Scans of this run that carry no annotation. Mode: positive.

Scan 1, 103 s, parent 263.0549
M/Z|Relative intensity
55.0185|4.4
119.0489|7.0
147.0440|25.9
153.0548|11.0
161.0597|8.7
174.0311|4.3
175.0390|41.0
176.0447|3.8
179.0701|8.2
180.0055|8.3
189.0541|15.0
191.0339|3.7
192.0415|7.8
193.0492|15.5
195.0289|100.0
196.0326|4.3
199.0392|3.9
202.0257|14.9
203.0331|8.4
203.9306|10.2
207.0653|16.3
217.0495|27.5
220.0371|14.4
227.0341|18.4
230.0209|21.7
235.0598|22.4
245.0443|49.2
263.0554|14.2

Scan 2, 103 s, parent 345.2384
M/Z|Relative intensity
55.0550|3.2
69.0705|4.3
79.0217|2.7
96.0811|7.1
101.0599|2.8
114.0915|100.0
115.0756|2.9
132.1020|14.4
137.0594|6.1
227.1757|10.4
228.1593|55.6
229.1628|4.5
245.1850|13.5
327.2275|20.9
328.2300|3.0

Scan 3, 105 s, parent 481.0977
M/Z|Relative intensity
69.0340|3.2
137.0595|10.1
153.0180|100.0
153.0542|4.9
154.0215|3.1
175.0384|5.8
191.0333|15.0
192.0373|2.5
193.0492|5.9
195.0284|15.7
197.0443|12.2
205.0495|10.1
207.0286|2.9
207.0640|5.5
209.0443|2.1
219.0280|2.7
219.0649|7.8
221.0438|3.1
223.0597|7.4
233.0443|23.6
235.0590|6.7
245.0443|7.3
247.0602|3.0
251.0545|3.0
263.0544|12.5

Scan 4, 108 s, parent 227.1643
M/Z|Relative intensity
57.0342|15.1
63.9468|22.6
69.0705|21.4
71.0497|15.3
81.0703|16.8
83.0497|16.7
85.0653|14.6
93.0702|13.0
95.0859|23.6
100.0509|19.1
107.0858|70.8
109.1014|47.4
121.0649|16.0
121.1013|71.1
123.1170|12.8
125.0962|16.9
131.0854|16.4
133.1013|17.3
135.0807|13.6
135.1165|17.0
137.0961|34.9
149.0960|15.4
149.1324|28.8
151.1117|100.0
163.1482|14.4
167.0034|13.2
173.1324|29.0
191.1429|35.1

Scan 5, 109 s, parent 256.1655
M/Z|Relative intensity
69.0705|19.7
110.0715|4.7
128.0819|15.3
134.9561|4.4
150.9512|3.4
170.0923|100.0
171.0960|5.1
178.9457|2.3
188.1029|58.3
189.1066|2.9
256.1653|15.7

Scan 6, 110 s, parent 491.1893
M/Z|Relative intensity
189.0521|3.3
205.0470|100.0
206.0506|6.3
234.0863|9.6
293.0992|26.2
307.1150|19.4
317.0851|3.3
416.1441|3.4
491.1880|22.6

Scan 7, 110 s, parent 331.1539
M/Z|Relative intensity
91.0547|13.7
119.0495|16.1
121.0649|4.0
129.0704|14.6
131.0492|7.2
137.0597|83.5
149.0592|18.9
151.0753|100.0
157.0647|15.4
161.0594|11.2
163.0752|30.4
165.0910|8.5
167.0856|8.8
174.0674|4.3
189.0909|35.2
193.1016|8.3
195.0801|27.2
221.0604|15.5
221.0960|12.4
223.0754|18.9
225.0909|12.5
227.1066|53.3
253.0860|21.7
253.1223|24.1
255.1013|34.7
267.1010|11.6
272.1063|6.7
285.1119|21.1

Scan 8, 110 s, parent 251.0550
M/Z|Relative intensity
119.0494|6.9
145.0287|5.1
147.0440|12.3
149.0595|4.0
160.0836|3.3
162.0314|3.9
163.0388|2.6
173.0235|7.7
175.0389|19.4
177.0546|30.5
188.0791|2.9
190.0259|6.4
191.0338|27.6
192.0408|3.3
205.0495|100.0
206.0529|8.8
218.0206|2.3
219.0287|33.9
220.0325|3.1
233.0444|63.3
234.0469|5.7

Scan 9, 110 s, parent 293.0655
M/Z|Relative intensity
85.0289|10.4
114.0915|11.9
159.0440|22.4
176.0465|9.6
179.0337|12.5
187.0391|26.3
191.0346|13.4
191.0702|14.2
193.0497|13.0
195.0291|12.5
203.0341|10.9
204.0414|18.6
205.0500|23.8
207.0289|25.6
215.0335|41.2
216.0406|11.7
217.0496|11.5
219.0651|65.9
221.0445|35.7
232.0365|14.9
233.0452|21.8
243.0288|100.0
244.0359|21.2
247.0599|58.4
260.0314|25.3
263.0550|46.7
275.0550|37.6
293.0650|21.5

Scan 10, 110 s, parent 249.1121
M/Z|Relative intensity
128.0622|6.9
129.0700|23.9
131.0857|38.1
133.0644|6.5
141.0697|8.2
143.0854|9.6
145.0647|7.4
157.0649|19.8
159.0804|83.7
160.0835|7.1
161.0960|24.2
169.0765|9.3
170.0724|6.6
170.9140|9.1
171.0804|18.7
173.0590|8.6
187.0753|55.3
188.0797|7.1
188.9249|15.6
189.0910|30.8
199.0755|10.7
203.0699|6.6
204.0780|42.1
216.0780|13.0
218.0933|6.5
219.1009|6.5
231.1015|23.9
249.1119|100.0

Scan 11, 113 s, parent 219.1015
M/Z|Relative intensity
61.0113|4.5
63.9297|3.6
63.9335|7.0
129.0699|13.2
131.0491|4.0
131.0855|27.1
134.9561|12.0
141.0697|14.6
150.9510|7.9
152.9666|4.7
157.0110|9.0
157.0647|19.4
158.0724|7.0
159.0065|17.4
159.0804|27.4
161.0958|3.8
169.0644|13.5
170.0730|5.0
174.0674|44.7
175.0744|10.5
186.0675|12.0
187.0745|3.6
189.0908|100.0
190.0943|8.9
191.1069|6.9
192.9618|10.4
201.0909|41.7
219.1013|41.0

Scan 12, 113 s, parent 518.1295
M/Z|Relative intensity
63.9175|37.3
85.0287|3.5
103.0393|2.1
116.0498|3.6
145.0490|2.7
146.0606|17.2
148.0389|3.8
172.0391|100.0
173.0424|4.8
177.0187|2.2
190.0499|2.9
197.0961|2.1
209.0435|29.0
354.7356|2.7
478.4337|2.1

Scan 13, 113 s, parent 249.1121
M/Z|Relative intensity
128.0621|5.8
129.0699|20.1
131.0855|34.6
143.0856|8.9
144.0569|7.6
145.0651|7.3
157.0646|20.1
159.0803|86.0
160.0834|7.4
161.0959|26.6
169.0759|7.1
170.0721|8.2
171.0801|16.9
173.0601|7.8
175.0755|6.3
187.0753|58.0
188.0791|7.5
188.9247|11.9
189.0908|31.4
198.0673|5.8
199.0751|12.4
203.0697|5.8
204.0779|35.8
205.0845|8.4
216.0779|11.9
221.1161|7.1
231.1016|21.8
249.1119|100.0

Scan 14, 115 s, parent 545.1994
M/Z|Relative intensity
65.0847|13.1
65.0882|22.2
121.8478|5.8
268.1267|6.1
332.9711|7.3
545.1950|100.0

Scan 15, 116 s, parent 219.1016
M/Z|Relative intensity
129.0700|15.7
131.0855|27.2
134.9562|5.4
137.0598|2.4
141.0698|13.8
144.0571|2.3
150.9509|3.1
157.0107|4.1
157.0647|17.3
158.0729|7.0
159.0062|8.2
159.0803|30.4
160.0518|2.6
161.0958|2.6
169.0645|13.2
170.0721|6.4
174.0674|44.8
175.0750|13.7
186.0672|11.2
187.0743|2.6
188.0824|2.9
189.0909|100.0
190.0939|10.3
191.1063|4.7
192.9623|5.5
201.0909|42.2
202.0941|4.2
219.1013|38.6

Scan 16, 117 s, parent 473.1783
M/Z|Relative intensity
176.0446|2.4
187.8698|2.1
189.0523|18.4
232.0733|2.4
245.0771|2.6
349.1028|17.8
350.1114|3.4
353.0981|2.6
365.0989|8.3
367.1154|11.0
368.1224|52.9
369.1273|8.2
378.3877|2.2
380.1227|30.6
381.1275|4.0
383.1087|11.1
397.9561|2.2
398.1333|100.0
399.1389|15.8
443.1665|4.3
473.1776|55.9

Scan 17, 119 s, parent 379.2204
M/Z|Relative intensity
74.9663|0.9
93.9584|0.9
134.8374|1.0
207.0503|1.2
248.1261|1.2
287.0369|1.1
379.2198|100.0

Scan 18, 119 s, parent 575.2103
M/Z|Relative intensity
219.1010|5.8
249.1653|4.1
294.7017|4.3
397.1243|24.8
467.0819|4.7
575.2114|100.0

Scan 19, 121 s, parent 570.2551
M/Z|Relative intensity
114.0915|6.3
187.0752|3.0
189.0908|2.2
219.1019|3.3
233.1165|2.9
249.1119|100.0
250.1147|10.5

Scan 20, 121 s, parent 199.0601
M/Z|Relative intensity
74.0970|3.7
95.0495|8.2
107.0130|14.4
109.0651|2.7
123.0442|17.7
135.0077|10.7
139.0389|15.4
140.0468|52.8
141.0494|2.1
153.0182|6.8
167.0338|100.0
168.0372|5.3
185.0443|4.7

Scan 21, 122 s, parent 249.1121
M/Z|Relative intensity
129.0700|19.5
131.0856|38.4
133.0650|5.2
141.0696|6.8
143.0854|9.9
144.0567|6.2
145.0650|7.8
157.0648|17.8
159.0804|77.2
160.0831|6.3
161.0961|24.1
169.0761|7.5
170.0720|8.4
171.0803|16.6
173.0597|7.5
175.0752|5.8
187.0753|53.0
188.0803|5.2
189.0909|28.8
198.0675|5.3
199.0753|9.5
204.0780|33.5
205.0843|7.0
216.0781|11.9
219.1012|6.3
221.1172|7.7
231.1014|20.4
249.1119|100.0

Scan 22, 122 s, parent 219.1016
M/Z|Relative intensity
129.0700|18.4
130.0729|3.2
131.0491|3.0
131.0856|31.5
132.0889|6.6
137.0596|3.2
141.0699|19.8
142.0731|3.8
157.0648|21.0
158.0721|9.7
159.0804|31.2
160.0519|3.2
160.0837|7.4
161.0963|4.9
163.0752|2.8
169.0645|14.7
170.0715|7.6
174.0675|51.7
175.0732|18.1
186.0674|13.5
187.0732|4.7
188.0832|3.5
189.0909|100.0
190.0942|26.3
191.1077|5.1
201.0909|41.0
202.0943|11.5
219.1015|35.7

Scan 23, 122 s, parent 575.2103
M/Z|Relative intensity
81.9404|3.0
102.0320|3.3
106.9541|3.1
155.9463|2.7
157.9417|2.5
164.9070|3.3
397.1254|11.7
443.1657|14.4
560.1848|4.9
575.2095|100.0

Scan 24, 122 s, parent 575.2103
M/Z|Relative intensity
96.0989|3.3
167.0707|22.5
181.0838|3.2
187.0748|5.6
219.1017|6.0
249.1115|4.8
345.3665|4.0
397.1254|15.4
417.1259|4.2
430.1475|4.1
443.1672|13.3
444.1700|4.0
575.2097|100.0

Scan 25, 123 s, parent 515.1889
M/Z|Relative intensity
74.8986|7.2
229.9225|8.6
352.0543|16.9
353.0609|14.4
441.9347|7.9
515.1892|100.0

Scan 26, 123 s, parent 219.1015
M/Z|Relative intensity
129.0699|15.3
131.0494|2.7
131.0856|26.0
132.0888|2.0
137.0598|2.2
141.0698|17.0
144.0564|2.5
145.0653|2.7
157.0648|18.6
158.0726|7.7
159.0804|27.3
160.0517|2.6
160.0839|3.1
161.0960|3.3
163.0752|2.6
169.0646|14.3
170.0725|5.3
174.0675|42.3
175.0748|10.7
186.0675|13.0
187.0744|3.5
188.0830|2.4
189.0910|100.0
190.0943|9.4
191.1068|4.3
201.0911|36.1
202.0942|4.2
219.1016|39.2

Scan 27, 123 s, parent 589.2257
M/Z|Relative intensity
210.1803|1.2
324.7679|1.3
325.3305|1.2
397.1273|12.4
406.1248|1.3
427.1295|1.3
428.1492|1.5
443.1671|12.5
444.1749|1.3
574.2041|2.7
589.2255|100.0

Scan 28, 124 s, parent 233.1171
M/Z|Relative intensity
79.0548|4.6
117.0700|10.5
131.0495|4.5
141.0699|17.5
143.0855|11.1
144.0569|8.0
145.0648|39.6
145.1011|17.6
155.0853|9.9
158.0726|28.6
159.0793|3.7
167.0704|3.4
169.0644|18.2
171.0805|7.7
172.0880|4.7
173.0599|14.6
173.0960|56.7
174.0993|4.6
177.0546|8.1
183.0788|5.7
186.0675|6.2
191.0704|7.3
192.0780|30.4
201.0910|85.6
202.0944|7.1
205.0858|14.9
218.0937|9.1
233.1171|100.0

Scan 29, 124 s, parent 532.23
M/Z|Relative intensity
131.0860|3.0
159.0807|9.9
161.0964|2.6
167.0705|7.2
187.0757|13.3
188.0791|2.5
189.0915|5.8
204.0787|3.7
219.1018|5.0
221.1178|2.7
231.1020|4.6
249.1125|100.0
250.1159|26.8
251.1183|2.4

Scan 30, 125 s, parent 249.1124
M/Z|Relative intensity
128.0622|7.4
129.0701|20.7
131.0858|32.3
141.0697|5.2
143.0856|7.8
144.0570|6.5
145.0651|7.1
153.0697|5.1
157.0650|16.0
159.0806|71.1
160.0840|5.5
161.0963|21.0
169.0764|7.9
170.0731|7.7
171.0803|18.0
173.0596|7.6
187.0755|47.4
188.0797|6.9
189.0912|29.1
198.0675|5.0
199.0753|8.8
204.0784|34.8
205.0848|6.7
216.0782|13.0
218.0935|5.4
221.1169|6.7
231.1017|20.2
249.1123|100.0

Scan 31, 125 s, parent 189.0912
M/Z|Relative intensity
105.0701|0.8
128.0621|2.2
129.0701|22.6
130.0726|1.4
131.0857|5.0
133.1018|0.9
143.0856|1.1
146.0729|1.9
157.0649|21.3
158.0728|5.5
161.0596|1.6
161.0962|4.8
173.0605|0.9
174.0677|39.7
175.0710|3.6
189.0911|100.0

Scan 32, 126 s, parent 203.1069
M/Z|Relative intensity
79.0547|1.7
84.9602|1.9
115.0548|2.2
128.0623|8.8
129.0699|1.9
137.0602|3.6
142.0737|1.3
143.0494|5.5
143.0857|42.2
144.0888|3.3
145.1016|1.5
153.0701|2.6
160.0522|3.9
161.0599|6.9
162.0677|17.8
170.0686|1.4
171.0806|63.8
172.0846|5.5
174.0677|15.5
175.0755|41.2
176.0786|3.8
187.0720|1.5
188.0835|18.3
189.0545|3.0
189.0870|1.5
203.1069|100.0

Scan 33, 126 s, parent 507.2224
M/Z|Relative intensity
57.0340|3.4
71.0499|18.8
85.0289|18.3
137.0598|19.6
175.0757|7.7
187.0753|8.5
189.0910|26.3
201.0911|4.2
219.1016|100.0
220.1046|7.8
247.1987|2.7
263.1070|7.4
269.0790|2.7
270.0864|2.5
271.0962|7.6
277.0895|2.4
279.1009|11.5
280.1039|2.4
291.1017|12.2
292.1063|4.8
293.1179|3.4
297.1118|2.9
308.3324|2.5
309.1120|2.5
311.1257|6.7
323.1278|3.8
338.3760|2.4
371.7927|2.4

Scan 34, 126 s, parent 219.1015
M/Z|Relative intensity
63.9218|4.5
129.0700|14.4
131.0492|2.3
131.0856|25.1
137.0598|3.0
141.0699|16.3
144.0569|2.4
157.0648|18.7
158.0726|8.3
159.0805|30.6
160.0521|2.2
160.0839|2.4
161.0967|3.5
163.0754|2.2
169.0646|12.7
170.0726|4.9
171.0794|2.1
174.0675|46.5
175.0748|10.9
186.0676|11.4
187.0742|2.2
189.0910|100.0
190.0945|11.9
191.1070|5.4
201.0910|40.9
202.0939|4.3
219.1016|38.3

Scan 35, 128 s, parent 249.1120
M/Z|Relative intensity
63.8841|11.8
63.8879|5.8
128.0627|7.6
129.0700|20.6
131.0857|31.3
141.0700|6.8
143.0856|9.3
145.0655|7.8
157.0647|17.5
159.0806|81.8
160.0844|6.7
161.0961|24.6
169.0762|7.8
170.0724|9.4
171.0805|14.9
173.0595|7.0
187.0755|58.6
188.0804|5.8
189.0909|27.6
198.0675|5.6
199.0750|10.6
204.0782|38.5
205.0838|6.2
216.0785|12.3
219.1011|7.0
221.1169|6.9
231.1017|22.8
249.1122|100.0

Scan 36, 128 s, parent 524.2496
M/Z|Relative intensity
65.0784|5.3
71.0498|12.2
85.0290|12.5
129.0550|3.2
137.0599|3.7
175.0752|4.0
189.0913|13.2
203.1059|6.8
219.1018|100.0
220.1046|8.1

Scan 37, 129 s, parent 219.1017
M/Z|Relative intensity
129.0701|16.3
130.0728|3.4
131.0857|29.9
132.0890|6.5
137.0598|3.9
141.0699|18.5
142.0732|4.7
143.0857|3.4
157.0648|19.7
158.0723|9.3
159.0805|30.0
160.0838|7.4
161.0964|3.8
169.0646|15.2
170.0712|7.0
171.0802|4.7
174.0676|54.8
175.0734|20.1
186.0676|14.3
187.0718|4.6
188.0834|3.5
189.0910|100.0
190.0944|29.1
191.1085|4.5
201.0910|39.6
202.0943|12.5
203.1072|6.1
219.1015|37.4

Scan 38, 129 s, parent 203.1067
M/Z|Relative intensity
79.0547|1.8
115.0544|2.4
128.0620|9.7
137.0594|2.7
143.0491|4.3
143.0854|43.5
144.0883|3.2
153.0699|2.4
160.0518|3.9
161.0597|4.9
162.0673|13.4
171.0803|59.8
172.0837|5.9
174.0675|15.7
175.0752|38.7
176.0786|2.1
188.0831|16.2
189.0863|1.4
203.1065|100.0

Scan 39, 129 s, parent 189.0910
M/Z|Relative intensity
63.9052|3.8
128.0617|1.6
129.0699|19.1
130.0724|1.5
131.0854|3.9
143.0857|1.1
146.0721|1.2
157.0647|18.8
158.0727|5.0
161.0592|0.9
161.0958|3.4
173.0596|1.3
174.0674|43.9
175.0706|3.5
189.0908|100.0

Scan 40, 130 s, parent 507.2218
M/Z|Relative intensity
58.0776|2.0
63.8964|5.0
63.9001|31.2
71.0497|2.9
85.0290|4.4
114.0921|2.9
137.0596|3.8
159.0805|2.5
175.0753|2.2
189.0903|22.8
191.1064|2.0
201.0915|3.6
219.0801|4.6
219.1013|100.0
220.1050|8.6
263.1080|2.5
279.1007|4.2
280.1064|2.2
291.1013|2.4
413.8971|2.4
493.3509|2.4

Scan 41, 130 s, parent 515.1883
M/Z|Relative intensity
64.9988|2.8
97.8640|2.2
114.0915|4.2
118.1580|2.1
118.9358|2.1
515.1883|100.0

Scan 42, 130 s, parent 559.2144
M/Z|Relative intensity
63.9152|80.6
89.1053|3.7
137.0601|10.6
144.9574|5.9
175.0754|5.3
187.0745|5.1
304.1595|4.6
311.1276|5.9
413.1595|7.5
559.2162|100.0

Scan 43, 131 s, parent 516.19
M/Z|Relative intensity
63.8955|100.0
114.0918|21.7
137.0596|73.6
189.0918|9.7
193.0278|5.6
201.0916|10.0
257.8672|5.5
370.0989|6.2
516.1927|65.0

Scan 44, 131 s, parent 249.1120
M/Z|Relative intensity
128.0621|5.9
129.0700|19.4
131.0856|36.8
141.0697|5.9
143.0853|9.5
144.0566|5.5
145.0646|8.5
157.0647|16.8
159.0805|82.3
160.0835|6.1
161.0961|23.8
169.0762|6.4
170.0720|6.9
171.0803|18.2
172.0518|5.5
173.0596|8.5
187.0753|55.7
188.0793|6.2
189.0910|28.3
198.0668|5.6
199.0752|8.6
204.0780|36.7
205.0849|6.0
216.0782|13.1
218.0941|5.8
221.1174|7.4
231.1016|23.7
249.1121|100.0

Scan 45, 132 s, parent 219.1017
M/Z|Relative intensity
129.0700|17.0
131.0491|3.5
131.0856|32.0
132.0889|5.8
137.0595|3.6
141.0698|19.4
142.0730|4.2
157.0647|20.6
158.0719|8.8
159.0804|28.7
160.0520|3.3
160.0838|6.2
161.0965|3.7
163.0752|2.9
169.0645|15.0
170.0714|8.1
171.0801|3.3
174.0674|52.5
175.0735|18.3
186.0674|14.4
187.0718|5.1
189.0909|100.0
190.0942|26.4
191.1079|5.0
201.0909|38.2
202.0942|12.7
203.1076|3.1
219.1014|36.8

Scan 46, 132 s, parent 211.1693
M/Z|Relative intensity
55.0549|7.7
67.0547|8.9
69.0341|6.4
69.0705|15.2
81.0703|17.8
83.0497|11.4
83.0861|10.9
93.0704|8.6
95.0859|36.3
107.0858|20.1
109.0649|15.5
109.1014|100.0
110.1047|6.3
119.0857|21.1
121.1013|13.4
123.0807|13.2
123.1167|10.3
133.1013|14.9
135.1168|79.3
137.0959|16.5
149.1327|6.0
151.1118|13.4
151.1479|14.4
175.1480|15.5
179.0703|15.2
187.9161|7.0
193.1584|14.0
205.9277|6.1

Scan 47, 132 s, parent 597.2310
M/Z|Relative intensity
53.9493|2.9
114.0917|6.1
175.0366|100.0
204.0754|21.3
217.0842|11.9
219.0625|19.6
234.1235|2.6
269.1042|2.6
352.1267|5.5
385.1255|60.4
399.1408|58.6
401.1570|4.2
429.0221|3.0
597.2323|59.7

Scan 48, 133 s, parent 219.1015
M/Z|Relative intensity
129.0699|13.8
131.0489|2.5
131.0855|26.7
132.0889|2.1
137.0597|2.7
141.0698|14.2
157.0646|19.9
158.0725|7.6
159.0803|27.4
160.0519|2.7
161.0958|4.0
163.0749|2.7
169.0645|14.2
170.0726|5.5
173.0962|2.4
174.0674|44.7
175.0749|12.8
186.0676|13.0
188.0830|3.1
189.0908|100.0
190.0946|8.3
191.1065|7.3
201.0908|36.6
202.0945|4.6
219.1013|41.0

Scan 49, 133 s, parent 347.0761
M/Z|Relative intensity
114.0914|13.3
137.0233|1.3
139.0388|12.7
153.0180|15.7
153.0546|17.7
165.0180|11.1
167.0715|1.0
181.0495|3.4
207.0644|4.9
215.0691|1.5
255.0275|1.1
258.0516|5.6
259.0598|6.6
269.0434|3.8
283.0229|1.5
285.0372|1.1
286.0467|24.2
287.0544|40.4
288.0576|1.3
291.0859|9.0
303.0490|3.7
314.0417|6.9
315.0484|11.1
316.0540|2.2
318.0731|1.2
331.0450|7.2
332.0522|13.4
347.0756|100.0

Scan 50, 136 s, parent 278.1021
M/Z|Relative intensity
56.0502|2.8
60.0450|3.3
68.0500|3.4
69.0340|2.3
84.0448|4.9
86.0605|2.7
96.0448|15.4
97.0287|85.7
98.0322|2.2
105.0337|100.0
106.0371|3.6
114.0551|27.7
138.0549|86.3
139.0583|2.9
149.0235|5.5
156.0652|2.9
278.1019|16.8

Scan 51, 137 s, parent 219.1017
M/Z|Relative intensity
61.0114|3.5
129.0701|13.2
131.0492|6.1
131.0857|24.3
134.9563|8.9
137.0597|13.5
141.0700|15.5
150.9513|5.0
157.0115|5.4
157.0649|21.5
158.0727|6.4
159.0066|10.9
159.0440|5.2
159.0805|28.6
163.0754|3.5
169.0647|12.1
170.0722|5.3
174.0676|46.5
175.0754|12.2
186.0677|11.2
189.0911|100.0
190.0945|10.6
191.0704|5.9
191.1062|5.8
192.9626|6.9
201.0912|38.5
202.0956|3.8
219.1015|44.2

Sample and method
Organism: Euphorbiaceae
MS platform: Q-Exactive Plus
Study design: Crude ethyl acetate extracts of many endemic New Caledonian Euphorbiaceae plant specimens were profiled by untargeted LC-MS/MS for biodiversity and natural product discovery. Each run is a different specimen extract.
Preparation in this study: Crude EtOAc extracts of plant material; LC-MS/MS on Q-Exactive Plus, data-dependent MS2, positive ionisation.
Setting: New Caledonia
Material: plant crude extract
Extract: ethyl acetate
Method: Q-Exactive Plus, ddMS2, positive mode
Study: New Caledonian Euphorbiaceae part2
Accession: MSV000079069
